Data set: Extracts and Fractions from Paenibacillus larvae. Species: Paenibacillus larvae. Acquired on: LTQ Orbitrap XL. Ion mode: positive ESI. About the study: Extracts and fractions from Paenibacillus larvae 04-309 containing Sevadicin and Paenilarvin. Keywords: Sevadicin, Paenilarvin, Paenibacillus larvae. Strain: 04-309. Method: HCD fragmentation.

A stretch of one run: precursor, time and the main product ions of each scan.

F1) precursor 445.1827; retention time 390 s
[
259.1051/999
445.1846/789
227.0789/236
326.8072/53
165.8790/44
]

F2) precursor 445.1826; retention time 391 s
[
259.1050/999
445.1844/878
227.0787/270
326.8096/58
165.8824/41
]

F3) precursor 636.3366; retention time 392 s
[
233.1281/999
261.1231/252
233.1644/183
279.1336/116
120.0803/91
261.1595/56
116.0702/53
376.1864/49
136.0753/44
]

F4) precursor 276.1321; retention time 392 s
[
188.0703/999
205.0967/226
165.8844/173
196.9352/48
191.1165/47
]

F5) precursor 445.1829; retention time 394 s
[
259.1049/999
445.1842/814
227.0786/244
326.8076/47
354.1297/44
165.8856/41
]

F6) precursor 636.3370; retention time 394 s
[
233.1281/999
261.1231/261
233.1645/179
279.1337/121
120.0803/103
261.1593/70
116.0701/58
136.0752/50
376.1863/43
]

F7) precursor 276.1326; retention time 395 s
[
188.0703/999
165.8860/191
205.0967/173
230.1284/58
196.9362/53
]

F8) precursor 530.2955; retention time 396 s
[
229.1543/999
127.0861/271
155.0810/103
120.0803/71
284.1390/41
]

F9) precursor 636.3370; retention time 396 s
[
233.1280/999
261.1230/261
233.1644/183
279.1334/109
120.0802/89
261.1594/57
326.8110/52
116.0701/50
165.8851/48
]

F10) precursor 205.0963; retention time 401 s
[
188.0702/999
146.0596/334
165.8797/249
165.8764/88
159.0914/83
196.9355/64
191.0464/56
150.8619/54
177.9969/50
115.9892/49
122.0498/49
117.9021/48
151.9668/48
108.1440/47
154.9050/46
147.0768/45
105.9965/43
]

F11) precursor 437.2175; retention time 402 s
[
120.0803/999
188.0703/925
205.1332/590
205.0968/255
290.1496/149
159.0912/146
326.8094/44
]

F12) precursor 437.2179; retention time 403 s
[
120.0804/999
188.0703/984
205.1332/605
205.0968/264
159.0913/145
290.1495/144
146.0596/48
]

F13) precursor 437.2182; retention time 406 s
[
188.0703/999
120.0804/943
205.1332/612
205.0968/246
159.0913/161
290.1496/144
146.0597/46
]

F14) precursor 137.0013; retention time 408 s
[
116.0047/999
106.9995/250
]

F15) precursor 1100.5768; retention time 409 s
[
337.2232/999
365.2181/667
594.3243/576
230.1133/365
326.8083/264
217.1330/237
183.1487/209
165.8851/191
245.1281/130
235.1439/123
155.0811/119
577.2974/110
252.1339/101
971.6139/97
191.1145/76
399.2029/73
609.3389/53
526.4922/52
]

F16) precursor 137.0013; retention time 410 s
[
116.0047/999
106.9995/276
]

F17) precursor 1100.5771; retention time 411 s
[
337.2231/999
365.2180/721
326.8112/450
230.1131/388
594.3246/382
165.8874/302
971.6298/291
577.2980/183
217.1331/178
183.1490/170
155.0810/158
526.4657/134
650.4301/128
609.3411/120
758.1085/117
245.1282/110
263.1386/101
1043.2974/88
]

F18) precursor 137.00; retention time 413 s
[
116.0048/999
106.9995/300
]

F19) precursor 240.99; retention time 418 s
[
162.9732/999
180.9838/384
165.8880/87
]

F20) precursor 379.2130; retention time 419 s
[
144.0803/999
232.1441/555
120.0804/318
326.8051/222
165.8899/216
191.1174/129
161.1069/67
196.9352/49
]

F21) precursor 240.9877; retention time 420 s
[
162.9732/999
180.9838/432
165.8882/103
]

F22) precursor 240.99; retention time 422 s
[
162.9732/999
180.9838/436
165.8900/104
]

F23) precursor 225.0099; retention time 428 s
[
165.0062/999
146.9956/408
165.8882/102
137.0114/63
]

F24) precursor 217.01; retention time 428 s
[
157.0105/999
217.0140/695
138.9999/334
165.8857/131
199.0034/53
]

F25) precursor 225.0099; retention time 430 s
[
165.0062/999
146.9956/415
165.8883/110
137.0112/58
183.0169/46
]

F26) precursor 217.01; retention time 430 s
[
157.0105/999
217.0140/675
138.9999/441
165.8875/149
199.0034/58
]

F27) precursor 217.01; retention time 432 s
[
157.0105/999
217.0139/619
139.0000/299
165.8852/118
]

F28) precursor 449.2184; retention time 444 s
[
217.1332/999
146.0960/390
302.1497/247
188.0703/100
245.1281/92
231.1124/87
326.8008/83
165.8851/60
189.1382/52
]

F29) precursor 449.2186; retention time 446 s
[
217.1332/999
146.0960/400
302.1497/242
245.1281/89
231.1125/88
188.0702/77
189.1383/68
159.0913/57
]

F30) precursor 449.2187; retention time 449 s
[
217.1332/999
146.0960/408
302.1496/294
245.1282/101
188.0702/100
231.1125/95
189.1382/78
159.0912/50
256.1441/41
]
